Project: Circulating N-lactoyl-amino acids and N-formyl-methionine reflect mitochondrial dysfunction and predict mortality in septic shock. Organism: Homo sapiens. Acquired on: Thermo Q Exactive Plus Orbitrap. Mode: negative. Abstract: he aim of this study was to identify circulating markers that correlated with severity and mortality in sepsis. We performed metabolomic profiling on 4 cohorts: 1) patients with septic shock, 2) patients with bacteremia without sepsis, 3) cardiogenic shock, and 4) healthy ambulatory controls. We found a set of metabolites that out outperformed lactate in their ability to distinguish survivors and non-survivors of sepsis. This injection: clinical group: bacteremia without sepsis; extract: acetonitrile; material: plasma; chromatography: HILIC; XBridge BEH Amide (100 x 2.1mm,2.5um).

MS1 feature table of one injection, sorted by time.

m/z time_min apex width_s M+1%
170.043 5.57 3.3e5 7 -
157.019 5.57 2.5e5 10 -
309.119 5.57 2.1e5 5 -
205.090 5.57 2.0e5 6 -
260.084 5.57 1.8e5 5 -
606.864 5.57 1.6e5 10 -
156.964 5.57 1.6e5 7 -
156.967 5.57 1.6e5 11 -
620.870 5.57 1.5e5 6 -
522.894 5.57 1.4e5 6 -
233.054 5.57 1.2e5 7 -
347.075 5.57 1.1e5 5 -
636.902 5.57 9.6e4 5 -
230.037 5.57 7.4e4 5 -
92.055 5.57 7.0e4 5 -
546.824 5.57 6.8e4 18 -
92.036 5.57 6.5e4 9 -
129.092 5.57 6.4e4 25 -
157.057 5.58 5.3e5 15 -
168.078 5.58 2.1e5 11 -
219.038 5.58 1.7e5 7 -
222.048 5.58 1.6e5 8 -
214.956 5.58 1.6e5 15 -
213.039 5.58 1.5e5 6 -
156.974 5.58 1.4e5 13 -
329.035 5.58 1.1e5 5 -
314.931 5.58 8.3e4 13 -
266.055 5.58 8.0e4 6 -
268.104 5.60 4.8e5 12 -
274.124 5.60 3.7e5 11 -
201.125 5.60 1.4e5 5 -
311.098 5.60 7.6e4 5 -
90.010 5.60 7.6e4 26 -
144.067 5.60 6.8e4 18 -
352.868 5.60 6.1e4 6 -
105.038 5.62 7.2e5 9 -
179.038 5.62 5.3e5 7 -
296.901 5.62 3.3e5 18 -
196.926 5.62 1.7e5 7 -
211.075 5.62 1.5e5 5 -
229.086 5.62 1.1e5 5 -
296.883 5.62 1.1e5 6 -
265.075 5.62 8.2e4 9 -
72.009 5.64 5.9e5 4 -
252.893 5.64 4.1e5 8 -
350.870 5.64 2.5e5 7 -
155.046 5.64 2.4e5 7 -
286.060 5.64 1.5e5 6 -
150.023 5.64 1.4e5 6 -
394.859 5.64 1.0e5 7 -
292.081 5.64 9.9e4 5 -
448.847 5.64 9.8e4 18 -
254.891 5.64 8.1e4 7 -
154.037 5.64 7.0e4 5 -
141.955 5.64 4.1e4 5 -
94.030 5.64 3.7e4 7 -
183.060 5.64 2.9e4 5 -
156.007 5.66 6.5e5 5 -
218.007 5.66 5.5e5 5 -
174.017 5.66 5.2e5 5 -
199.001 5.66 4.8e5 5 -
117.019 5.66 4.2e5 5 -
327.153 5.66 4.1e5 6 -
116.960 5.66 3.9e5 6 -
212.160 5.66 3.6e5 5 -
160.949 5.66 2.4e5 7 -
318.096 5.66 2.0e5 5 -
72.993 5.66 1.8e5 8 -
203.104 5.66 1.5e5 5 -
334.838 5.66 1.5e5 5 -
159.066 5.66 9.7e4 5 -
256.086 5.66 9.2e4 5 -
147.030 5.66 5.8e4 5 -
99.045 5.66 4.3e4 6 -
552.177 5.66 3.9e4 5 -
73.030 5.68 5.2e5 21 -
91.030 5.68 2.1e5 9 -
196.983 5.70 6.6e5 6 -
113.024 5.70 5.6e5 7 -
95.025 5.70 1.8e5 33 -
116.929 5.70 1.6e5 4 -
113.000 5.70 7.3e4 7 -
442.993 5.72 6.5e5 5 -
524.996 5.72 4.2e5 10 -
582.980 5.72 3.8e5 5 -
183.039 5.72 3.5e5 5 -
291.058 5.72 2.4e5 5 -
257.063 5.72 1.4e5 5 -
170.043 5.74 6.5e5 8 -
590.968 5.74 5.1e5 5 -
508.964 5.74 4.3e5 5 -
813.016 5.74 4.2e5 7 -
174.037 5.74 3.0e5 38 -
754.973 5.74 2.7e5 7 -
255.057 5.74 2.5e5 7 -
419.063 5.74 2.5e5 5 -
836.976 5.74 1.9e5 6 -
116.024 5.74 1.3e5 6 -
129.006 5.74 1.3e5 14 -
732.056 5.76 5.2e5 6 -
